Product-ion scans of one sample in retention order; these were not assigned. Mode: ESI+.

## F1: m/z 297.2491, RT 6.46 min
  91.056; 11
  107.086; 7
  109.103; 13
  119.087; 7
  121.102; 30
  123.114; 7
  135.080; 8
  135.117; 34
  137.131; 8
  139.078; 8
  149.133; 11
  151.145; 8
  163.147; 8
  167.105; 10
  167.144; 38
  168.143; 7
  187.149; 6
  191.180; 11
  197.149; 9
  233.227; 100
  234.229; 21
  243.210; 27
  245.220; 7
  251.238; 32
  252.240; 12
  261.217; 22
  262.221; 9
  279.233; 10

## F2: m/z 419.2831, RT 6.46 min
  99.025; 4
  105.033; 7
  158.105; 4
  163.076; 33
  177.111; 3
  188.109; 3
  200.157; 4
  233.072; 4
  293.168; 4
  294.214; 3
  319.841; 3
  358.178; 4
  359.211; 2
  363.302; 3
  380.252; 3
  385.300; 4
  399.311; 4
  401.245; 4
  417.268; 7
  419.278; 100

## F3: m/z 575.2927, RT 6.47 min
  105.034; 4
  131.007; 4
  142.938; 8
  149.059; 5
  163.076; 12
  177.112; 8
  193.086; 5
  195.060; 4
  221.138; 6
  239.083; 9
  257.248; 6
  265.158; 5
  275.191; 5
  333.194; 4
  345.303; 5
  401.798; 4
  455.333; 9
  456.330; 6
  471.325; 4
  480.804; 6
  496.418; 5
  564.893; 7
  565.408; 7
  567.367; 8
  567.874; 5
  572.468; 4
  573.396; 4
  575.284; 100

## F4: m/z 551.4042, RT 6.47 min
  177.112; 4
  451.365; 4
  452.365; 4
  468.390; 20
  469.395; 10
  470.394; 3
  473.345; 100
  474.350; 25
  475.348; 4
  542.883; 5
  543.386; 3
  543.878; 4
  545.362; 6

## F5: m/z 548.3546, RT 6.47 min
  117.092; 5
  133.089; 13
  169.192; 6
  177.114; 6
  213.225; 6
  221.139; 9
  257.247; 13
  283.179; 15
  301.275; 6
  309.188; 7
  403.233; 6
  428.264; 7
  451.363; 100
  452.366; 30
  453.366; 6
  458.794; 12
  461.294; 5
  468.389; 86
  469.391; 33
  470.392; 7
  473.336; 11
  529.370; 9
  534.370; 6
  542.879; 13
  543.384; 9
  545.340; 8
  546.347; 7
  546.398; 17

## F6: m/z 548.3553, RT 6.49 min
  106.050; 3
  133.085; 4
  177.109; 5
  186.126; 3
  199.123; 4
  221.136; 8
  239.151; 4
  257.248; 6
  262.106; 3
  269.098; 3
  283.176; 9
  301.281; 4
  329.203; 4
  450.281; 4
  451.362; 94
  452.365; 25
  453.364; 6
  458.885; 3
  468.390; 100
  469.392; 26
  470.392; 5
  473.346; 9
  529.376; 14
  536.995; 5
  543.387; 4
  545.349; 3
  546.348; 9
  546.396; 14

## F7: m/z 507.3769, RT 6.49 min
  123.081; 10
  125.096; 8
  133.088; 29
  143.105; 7
  144.079; 10
  177.112; 19
  213.165; 7
  221.136; 8
  263.212; 7
  331.170; 7
  333.189; 9
  414.760; 15
  415.266; 19
  417.247; 9
  424.315; 6
  425.367; 8
  429.317; 15
  435.320; 7
  455.349; 13
  490.345; 7
  498.854; 100
  499.358; 82
  499.858; 15
  500.351; 7
  501.333; 46
  501.832; 28
  505.346; 9
  505.859; 12

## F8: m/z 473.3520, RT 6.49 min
  102.069; 43
  107.082; 40
  123.114; 50
  128.072; 34
  133.084; 100
  142.057; 50
  155.099; 34
  164.105; 33
  177.110; 89
  178.112; 31
  188.100; 34
  199.132; 37
  232.131; 40
  245.191; 33
  247.219; 43
  265.161; 79
  281.201; 34
  289.175; 39
  298.272; 36
  331.736; 36
  362.232; 34
  362.721; 46
  365.286; 39
  384.239; 37
  384.743; 33
  464.326; 40
  464.816; 34
  468.349; 37

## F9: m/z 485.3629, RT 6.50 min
  133.086; 26
  177.109; 9
  185.126; 5
  243.149; 6
  257.247; 5
  295.695; 5
  296.691; 5
  357.775; 6
  384.235; 7
  385.252; 4
  392.748; 11
  393.248; 4
  395.220; 10
  395.726; 5
  465.375; 6
  466.386; 5
  468.322; 5
  476.842; 90
  477.344; 56
  477.844; 12
  478.346; 10
  479.319; 40
  479.822; 12
  482.404; 14
  483.335; 5
  483.406; 5
  483.849; 5
  485.356; 100

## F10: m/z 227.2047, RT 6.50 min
  95.087; 14
  97.064; 11
  97.102; 12
  107.084; 13
  109.101; 37
  111.082; 15
  111.117; 26
  115.071; 11
  121.101; 42
  123.117; 11
  125.096; 32
  125.133; 13
  127.148; 11
  135.117; 72
  136.119; 8
  137.131; 10
  139.113; 58
  143.104; 9
  149.132; 35
  151.149; 9
  153.124; 21
  154.131; 20
  167.176; 9
  171.138; 8
  191.180; 100
  192.184; 30
  209.190; 72
  210.193; 10

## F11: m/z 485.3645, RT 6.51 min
  131.072; 8
  133.086; 27
  169.195; 12
  177.109; 9
  221.135; 10
  231.155; 6
  244.158; 10
  254.139; 7
  283.161; 13
  291.738; 10
  384.230; 16
  392.743; 29
  393.240; 9
  451.546; 7
  465.376; 12
  466.393; 9
  476.843; 100
  476.938; 8
  477.343; 60
  477.845; 19
  478.344; 8
  479.320; 37
  479.823; 23
  483.176; 7
  483.409; 11
  483.851; 9

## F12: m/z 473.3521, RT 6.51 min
  119.052; 6
  124.083; 6
  131.066; 5
  133.084; 24
  155.102; 8
  159.119; 5
  163.149; 6
  168.105; 6
  177.109; 19
  188.099; 8
  199.123; 10
  203.198; 6
  209.153; 6
  210.117; 10
  233.224; 6
  240.112; 10
  277.122; 5
  283.159; 9
  303.182; 5
  309.188; 10
  373.219; 7
  373.719; 5
  398.347; 7
  439.322; 6
  443.272; 6
  455.321; 9
  471.196; 6
  473.346; 100

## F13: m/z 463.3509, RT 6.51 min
  133.087; 22
  177.112; 10
  210.112; 5
  265.167; 6
  289.160; 5
  301.271; 6
  313.750; 6
  314.251; 6
  333.186; 6
  362.220; 15
  370.735; 9
  371.239; 14
  373.214; 14
  373.723; 6
  401.790; 6
  429.302; 5
  446.312; 9
  447.313; 5
  454.259; 6
  454.828; 100
  455.332; 75
  455.828; 18
  456.330; 8
  457.308; 60
  457.808; 24
  458.309; 5
  458.807; 6
  461.841; 8

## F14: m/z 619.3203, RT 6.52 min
  142.938; 25
  193.042; 6
  195.063; 11
  199.097; 6
  207.168; 6
  237.068; 6
  239.085; 18
  265.103; 22
  283.111; 9
  287.148; 9
  319.224; 11
  321.241; 7
  363.249; 15
  371.221; 6
  407.276; 6
  427.309; 6
  451.303; 9
  455.336; 8
  495.328; 8
  499.363; 100
  500.364; 26
  515.357; 13
  539.350; 14
  540.449; 6
  615.509; 6
  616.481; 9
  617.181; 9
  617.435; 6

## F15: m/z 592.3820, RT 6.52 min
  105.034; 6
  133.088; 5
  149.059; 13
  163.076; 16
  177.115; 6
  193.086; 5
  207.145; 4
  221.116; 11
  301.272; 8
  327.202; 6
  341.107; 5
  399.141; 4
  495.388; 48
  496.395; 11
  497.390; 5
  512.416; 100
  513.418; 30
  514.419; 10
  515.417; 3
  517.372; 13
  573.393; 4
  590.428; 4

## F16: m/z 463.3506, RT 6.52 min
  102.071; 8
  124.078; 10
  133.086; 11
  135.082; 8
  221.140; 9
  230.159; 5
  243.151; 5
  254.140; 9
  257.252; 7
  291.735; 11
  319.287; 5
  329.180; 5
  335.756; 6
  362.215; 16
  370.736; 8
  371.236; 13
  372.201; 6
  373.208; 5
  377.215; 6
  453.328; 7
  454.830; 100
  455.332; 61
  455.830; 11
  457.305; 60
  457.807; 16
  458.314; 7
  461.325; 7
  461.822; 12

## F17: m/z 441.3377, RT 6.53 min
  102.066; 6
  133.087; 27
  177.112; 7
  188.105; 7
  221.144; 9
  257.251; 11
  287.180; 7
  291.725; 8
  301.272; 7
  309.189; 9
  333.185; 7
  340.210; 16
  340.712; 10
  348.723; 7
  351.199; 21
  351.698; 6
  375.214; 7
  421.343; 9
  424.307; 12
  432.816; 100
  433.316; 61
  433.819; 16
  434.325; 8
  435.294; 89
  435.797; 26
  436.298; 9
  436.796; 7
  439.388; 7

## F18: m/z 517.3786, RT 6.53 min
  109.067; 7
  144.079; 8
  146.090; 8
  177.114; 12
  183.210; 10
  188.103; 7
  188.150; 8
  191.079; 11
  194.089; 8
  207.102; 7
  228.130; 7
  232.130; 8
  243.154; 8
  276.153; 11
  277.098; 10
  328.118; 8
  373.191; 8
  406.246; 8
  413.770; 8
  414.304; 8
  414.764; 8
  502.333; 8
  508.351; 12
  509.358; 8
  514.359; 9
  514.377; 10
  515.365; 18
  517.372; 100

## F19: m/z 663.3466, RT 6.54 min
  142.939; 3
  149.015; 1
  151.036; 2
  177.111; 1
  195.058; 1
  239.087; 4
  243.122; 2
  265.101; 2
  283.114; 1
  287.146; 1
  319.225; 1
  365.136; 2
  366.138; 1
  367.288; 1
  499.371; 1
  543.386; 15
  544.392; 5
  545.394; 2
  559.379; 3
  561.396; 2
  562.401; 1
  563.404; 2
  659.310; 1
  659.506; 2
  660.522; 1
  661.402; 1
  661.523; 1
  663.337; 100

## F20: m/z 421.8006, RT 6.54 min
  105.031; 17
  163.075; 9
  177.113; 9
  199.123; 15
  210.114; 22
  213.224; 15
  221.138; 14
  257.251; 13
  272.193; 9
  294.212; 10
  318.199; 20
  329.187; 22
  329.689; 15
  340.208; 8
  402.291; 9
  410.804; 30
  411.305; 28
  411.801; 18
  412.305; 10
  413.279; 100
  413.782; 38
  414.282; 22
  414.784; 9
  419.280; 15
  419.318; 26
  419.819; 8
  420.279; 10
  421.795; 70

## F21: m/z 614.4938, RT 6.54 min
  98.107; 10
  123.119; 9
  124.080; 9
  128.074; 9
  133.084; 18
  163.022; 14
  166.093; 9
  177.114; 16
  179.133; 10
  192.006; 9
  199.125; 10
  221.140; 17
  243.150; 10
  243.178; 10
  256.235; 10
  271.115; 9
  319.225; 42
  320.224; 15
  371.222; 11
  415.252; 24
  533.343; 14
  539.417; 11
  554.431; 9
  593.888; 10
  597.455; 100
  598.459; 37
  599.466; 18
  611.917; 14

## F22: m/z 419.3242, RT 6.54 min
  133.087; 15
  144.079; 9
  163.071; 19
  173.141; 9
  177.117; 19
  188.105; 9
  213.226; 11
  257.248; 12
  280.065; 9
  296.195; 9
  318.198; 20
  318.700; 11
  326.709; 9
  327.204; 13
  329.186; 38
  329.687; 16
  333.190; 10
  338.234; 9
  357.775; 10
  364.800; 9
  373.221; 9
  402.287; 24
  410.804; 44
  411.307; 51
  411.807; 9
  413.282; 100
  413.783; 54
  417.810; 14

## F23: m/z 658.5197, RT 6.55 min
  177.111; 6
  233.070; 4
  265.168; 4
  315.294; 3
  365.139; 3
  543.385; 10
  561.398; 100
  562.400; 34
  563.404; 5
  577.367; 9
  641.483; 9

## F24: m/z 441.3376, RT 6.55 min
  124.083; 20
  133.086; 42
  177.107; 18
  187.128; 16
  199.126; 20
  203.095; 18
  210.117; 15
  221.131; 16
  229.951; 18
  270.245; 14
  274.210; 16
  299.183; 16
  340.210; 27
  341.219; 16
  351.199; 22
  354.204; 24
  413.786; 19
  421.355; 45
  422.356; 32
  424.802; 15
  432.702; 15
  432.819; 100
  433.315; 34
  433.828; 23
  435.296; 37
  435.801; 38
  438.377; 19
  439.388; 19

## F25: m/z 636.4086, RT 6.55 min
  141.116; 5
  177.117; 4
  265.169; 4
  337.106; 10
  539.417; 24
  540.415; 9
  556.441; 100
  557.443; 41
  558.444; 10
  561.396; 20
  633.412; 4
  634.416; 3

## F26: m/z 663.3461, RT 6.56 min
  133.086; 2
  142.937; 1
  151.032; 2
  155.099; 1
  195.061; 3
  221.143; 1
  236.214; 1
  239.087; 4
  243.117; 1
  265.098; 2
  287.148; 1
  319.221; 1
  365.136; 3
  455.329; 2
  543.386; 14
  544.391; 5
  559.374; 1
  561.400; 2
  562.397; 3
  563.402; 2
  583.439; 5
  584.445; 2
  585.458; 2
  643.490; 1
  659.511; 2
  660.514; 4
  661.508; 2
  663.336; 100

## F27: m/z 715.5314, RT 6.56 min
  117.094; 20
  131.071; 20
  133.086; 100
  157.121; 21
  161.115; 27
  169.196; 14
  177.113; 71
  203.129; 13
  213.220; 22
  219.121; 16
  221.139; 50
  257.248; 98
  258.250; 19
  265.165; 48
  266.169; 14
  283.172; 28
  301.274; 77
  345.304; 17
  353.215; 23
  397.247; 19
  415.247; 14
  459.275; 21
  495.391; 16
  547.335; 49
  627.465; 14
  671.491; 14
  699.489; 19
  711.462; 16

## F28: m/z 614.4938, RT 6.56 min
  114.138; 11
  117.097; 15
  131.084; 13
  133.087; 21
  163.114; 14
  173.149; 20
  177.090; 14
  177.112; 30
  193.159; 12
  234.181; 11
  243.169; 14
  265.165; 50
  315.286; 18
  360.329; 12
  369.241; 12
  399.295; 13
  415.257; 16
  416.250; 18
  491.290; 15
  516.824; 14
  539.396; 12
  545.148; 12
  577.299; 15
  583.387; 21
  597.329; 14
  597.457; 100
  598.461; 67
  599.456; 23

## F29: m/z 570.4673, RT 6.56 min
  95.047; 6
  119.960; 5
  131.091; 6
  133.085; 18
  134.961; 6
  156.096; 6
  177.110; 17
  178.120; 5
  184.208; 6
  191.090; 5
  221.138; 7
  225.110; 6
  254.007; 5
  255.121; 6
  271.261; 18
  286.079; 6
  296.684; 5
  305.127; 6
  309.193; 7
  315.289; 10
  347.705; 6
  353.222; 8
  371.224; 29
  480.261; 6
  481.294; 6
  553.430; 100
  554.438; 34
  555.440; 14

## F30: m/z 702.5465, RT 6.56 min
  207.053; 4
  365.134; 4
  587.414; 9
  605.424; 100
  606.424; 46
  607.430; 7
  685.509; 10

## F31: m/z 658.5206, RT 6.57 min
  146.095; 4
  148.118; 4
  177.110; 6
  183.211; 9
  221.132; 4
  227.125; 4
  233.071; 5
  243.168; 4
  253.931; 5
  271.160; 4
  315.284; 6
  353.875; 4
  365.137; 4
  438.278; 4
  441.276; 5
  459.277; 7
  460.287; 4
  481.263; 4
  543.384; 9
  561.395; 89
  562.401; 25
  563.401; 5
  577.376; 5
  583.453; 5
  641.482; 18
  642.485; 8
  656.500; 6
  658.511; 100

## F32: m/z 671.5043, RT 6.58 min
  117.091; 16
  133.085; 100
  134.093; 10
  161.117; 12
  169.193; 9
  175.096; 8
  177.112; 50
  213.220; 16
  219.122; 7
  221.137; 31
  222.134; 8
  255.231; 7
  257.246; 52
  258.251; 12
  265.165; 18
  266.165; 7
  301.274; 33
  302.277; 13
  309.190; 23
  353.214; 6
  389.319; 7
  397.242; 13
  441.266; 7
  451.359; 8
  459.273; 6
  495.392; 8
  503.306; 24
  539.418; 8

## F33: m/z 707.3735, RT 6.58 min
  142.938; 7
  239.088; 10
  243.117; 7
  252.087; 5
  257.249; 9
  283.118; 10
  287.144; 6
  331.162; 7
  363.241; 9
  365.136; 20
  366.132; 5
  407.268; 6
  499.359; 8
  561.393; 6
  587.412; 100
  588.414; 32
  589.421; 17
  605.419; 9
  606.429; 19
  607.428; 14
  608.443; 7
  627.389; 7
  627.468; 30
  628.413; 7
  628.470; 8
  703.537; 16
  704.543; 19
  705.439; 6

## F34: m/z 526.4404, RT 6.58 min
  121.071; 6
  124.082; 6
  127.115; 7
  133.086; 23
  173.159; 7
  174.137; 7
  175.098; 7
  177.116; 11
  210.111; 7
  211.167; 7
  221.137; 14
  227.246; 7
  231.119; 7
  231.170; 8
  240.139; 8
  271.261; 20
  285.138; 8
  315.288; 15
  327.200; 33
  328.207; 8
  342.766; 8
  357.256; 7
  376.748; 7
  503.305; 9
  507.371; 8
  509.405; 100
  510.409; 31
  511.410; 15

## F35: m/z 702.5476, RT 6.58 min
  177.112; 3
  365.135; 4
  587.416; 16
  601.482; 3
  605.421; 100
  606.429; 32
  607.435; 12
  627.467; 3
  685.508; 14
  686.510; 6

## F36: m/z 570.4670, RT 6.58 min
  127.072; 11
  127.110; 8
  133.086; 22
  134.085; 14
  177.113; 12
  189.048; 10
  221.135; 17
  227.125; 9
  242.057; 8
  265.167; 10
  271.266; 10
  272.255; 9
  294.220; 8
  309.189; 12
  321.259; 9
  325.720; 8
  353.214; 14
  371.228; 37
  372.230; 12
  377.253; 8
  447.382; 12
  465.398; 8
  477.307; 9
  530.486; 9
  553.429; 100
  554.435; 45
  555.436; 14
  568.813; 8

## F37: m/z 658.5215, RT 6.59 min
  133.085; 27
  153.073; 12
  175.091; 12
  177.111; 41
  183.084; 12
  221.138; 34
  226.063; 12
  265.170; 20
  270.251; 12
  283.253; 15
  283.282; 18
  285.854; 14
  309.188; 15
  315.285; 26
  320.759; 12
  365.135; 15
  445.370; 12
  464.262; 12
  509.398; 13
  512.260; 12
  553.432; 12
  561.393; 33
  562.392; 13
  641.481; 100
  642.359; 15
  642.488; 54
  643.481; 20
  656.469; 19

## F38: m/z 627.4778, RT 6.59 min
  117.091; 12
  133.086; 100
  161.119; 16
  169.196; 29
  177.112; 93
  178.113; 12
  213.220; 34
  221.139; 33
  255.234; 11
  257.247; 61
  258.252; 25
  265.165; 21
  283.174; 14
  301.274; 51
  302.277; 14
  309.189; 18
  346.302; 9
  353.219; 16
  415.261; 9
  416.253; 11
  459.280; 37
  460.278; 9
  495.385; 10
  539.411; 9
  583.433; 18
  584.442; 11
  611.432; 9
  624.419; 9

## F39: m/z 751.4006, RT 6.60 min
  117.090; 2
  177.110; 5
  193.043; 3
  229.146; 2
  239.087; 2
  253.181; 4
  257.251; 2
  265.101; 5
  359.262; 2
  373.229; 2
  407.278; 3
  427.148; 2
  605.759; 3
  631.440; 27
  632.445; 10
  633.444; 4
  649.451; 7
  650.453; 15
  651.454; 15
  652.469; 3
  671.494; 13
  672.494; 8
  673.489; 3
  724.441; 3
  730.526; 2
  747.569; 10
  748.573; 5
  751.389; 100

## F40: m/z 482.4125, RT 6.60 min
  118.093; 6
  127.153; 7
  133.085; 10
  134.062; 7
  135.091; 6
  141.166; 6
  142.111; 6
  175.090; 6
  177.113; 27
  183.208; 10
  190.113; 7
  199.120; 7
  219.128; 6
  221.137; 8
  225.042; 6
  239.154; 10
  253.146; 6
  271.260; 8
  283.174; 32
  309.193; 7
  311.194; 6
  339.073; 6
  378.206; 10
  435.266; 6
  465.378; 100
  466.381; 19
  467.379; 8
  480.788; 8

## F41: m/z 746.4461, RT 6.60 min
  233.068; 3
  631.436; 4
  645.499; 5
  649.450; 100
  650.452; 31
  651.456; 8
  729.534; 7
  730.538; 3

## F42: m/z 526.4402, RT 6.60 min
  107.090; 5
  111.077; 5
  127.144; 6
  133.088; 19
  135.118; 5
  143.114; 6
  155.102; 6
  177.113; 13
  194.155; 5
  201.129; 5
  221.135; 16
  223.024; 6
  227.077; 6
  230.204; 5
  255.241; 8
  265.156; 6
  271.258; 6
  283.179; 9
  327.202; 17
  369.276; 6
  383.224; 6
  427.297; 6
  428.260; 9
  465.373; 6
  507.363; 9
  509.406; 100
  510.408; 50
  511.417; 12

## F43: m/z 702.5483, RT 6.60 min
  113.091; 7
  175.111; 7
  177.113; 12
  179.125; 7
  251.078; 7
  253.152; 7
  257.175; 9
  283.183; 7
  287.182; 7
  309.192; 7
  315.288; 9
  317.162; 7
  365.141; 9
  413.188; 7
  468.238; 8
  503.302; 11
  504.306; 10
  601.482; 8
  605.423; 100
  605.500; 7
  606.426; 30
  607.434; 10
  627.463; 7
  685.507; 31
  686.507; 20
  687.522; 8
  699.443; 8
  700.511; 8

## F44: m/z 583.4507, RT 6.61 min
  117.091; 8
  133.086; 100
  134.087; 8
  161.119; 8
  169.194; 11
  177.112; 59
  178.114; 10
  179.121; 9
  213.222; 17
  214.223; 6
  221.138; 22
  222.143; 9
  239.143; 7
  255.232; 8
  257.247; 60
  258.250; 9
  265.161; 20
  283.170; 8
  301.274; 35
  302.278; 10
  303.282; 7
  327.205; 7
  353.215; 9
  371.227; 16
  415.252; 28
  534.336; 6
  539.414; 8
  581.233; 14

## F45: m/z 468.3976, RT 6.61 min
  133.087; 21
  169.197; 4
  177.112; 18
  213.224; 5
  221.140; 10
  257.248; 16
  258.250; 5
  265.164; 4
  283.177; 20
  301.275; 10
  302.276; 3
  319.285; 3
  329.192; 3
  362.224; 4
  362.729; 3
  408.332; 3
  451.362; 100
  452.366; 23
  453.370; 8

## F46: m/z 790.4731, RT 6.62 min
  391.214; 3
  407.176; 3
  611.331; 4
  675.468; 10
  689.520; 4
  693.476; 100
  694.481; 32
  695.478; 5
  696.480; 3
  773.573; 4

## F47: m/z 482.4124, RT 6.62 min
  103.040; 6
  133.086; 25
  134.090; 8
  177.112; 17
  178.119; 7
  188.106; 5
  195.122; 6
  199.129; 5
  220.142; 5
  221.141; 9
  227.233; 6
  235.111; 5
  271.264; 5
  281.161; 5
  283.174; 33
  284.178; 8
  297.156; 7
  310.213; 6
  315.175; 5
  315.288; 9
  359.213; 5
  384.235; 9
  384.736; 6
  403.322; 6
  451.369; 6
  465.379; 100
  466.380; 28
  467.387; 9

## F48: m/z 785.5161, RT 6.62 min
  120.984; 7
  131.077; 7
  133.083; 11
  138.085; 9
  177.112; 12
  183.215; 8
  215.132; 7
  229.149; 7
  260.256; 7
  263.806; 8
  327.190; 9
  365.154; 7
  414.198; 7
  418.292; 7
  424.774; 7
  437.214; 7
  469.909; 8
  481.285; 7
  619.424; 7
  621.390; 9
  630.398; 7
  688.519; 100
  689.525; 42
  690.534; 7
  693.475; 44
  773.559; 8
  783.479; 9
  785.515; 8

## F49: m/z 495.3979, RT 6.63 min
  113.132; 10
  117.091; 11
  133.086; 100
  134.090; 14
  155.099; 6
  169.194; 19
  177.112; 99
  178.117; 10
  213.222; 22
  214.227; 5
  221.138; 26
  222.142; 6
  232.127; 6
  239.147; 9
  257.246; 32
  258.251; 9
  265.164; 5
  283.176; 14
  301.274; 35
  302.277; 5
  309.189; 7
  327.200; 62
  328.204; 10
  393.241; 6
  395.227; 6
  407.338; 6
  451.358; 12
  452.369; 5

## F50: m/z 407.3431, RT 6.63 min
  97.101; 8
  133.085; 87
  135.091; 8
  142.093; 8
  144.076; 9
  146.117; 8
  151.096; 10
  155.104; 8
  169.194; 19
  170.200; 8
  177.110; 43
  178.109; 8
  195.126; 8
  199.120; 9
  201.134; 8
  213.217; 20
  221.139; 8
  239.149; 100
  257.245; 25
  279.148; 8
  302.277; 8
  311.259; 10
  312.264; 12
  325.261; 10
  363.313; 19
  386.797; 10
  388.237; 9
  389.292; 12

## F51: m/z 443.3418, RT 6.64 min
  129.969; 32
  133.085; 48
  143.064; 33
  144.079; 42
  146.971; 30
  147.949; 35
  155.093; 29
  166.090; 33
  168.097; 30
  173.091; 32
  177.113; 100
  187.017; 30
  223.152; 33
  239.167; 29
  251.085; 33
  276.837; 36
  295.279; 30
  296.202; 29
  329.686; 29
  360.205; 35
  371.288; 32
  377.187; 30
  423.300; 29
  423.352; 27
  424.364; 36
  427.301; 29
  437.222; 26

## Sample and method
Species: Homo sapiens
Acquired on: maXis
Preparation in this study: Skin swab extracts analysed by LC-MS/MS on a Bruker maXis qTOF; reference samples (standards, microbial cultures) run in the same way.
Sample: material: skin swab
Project: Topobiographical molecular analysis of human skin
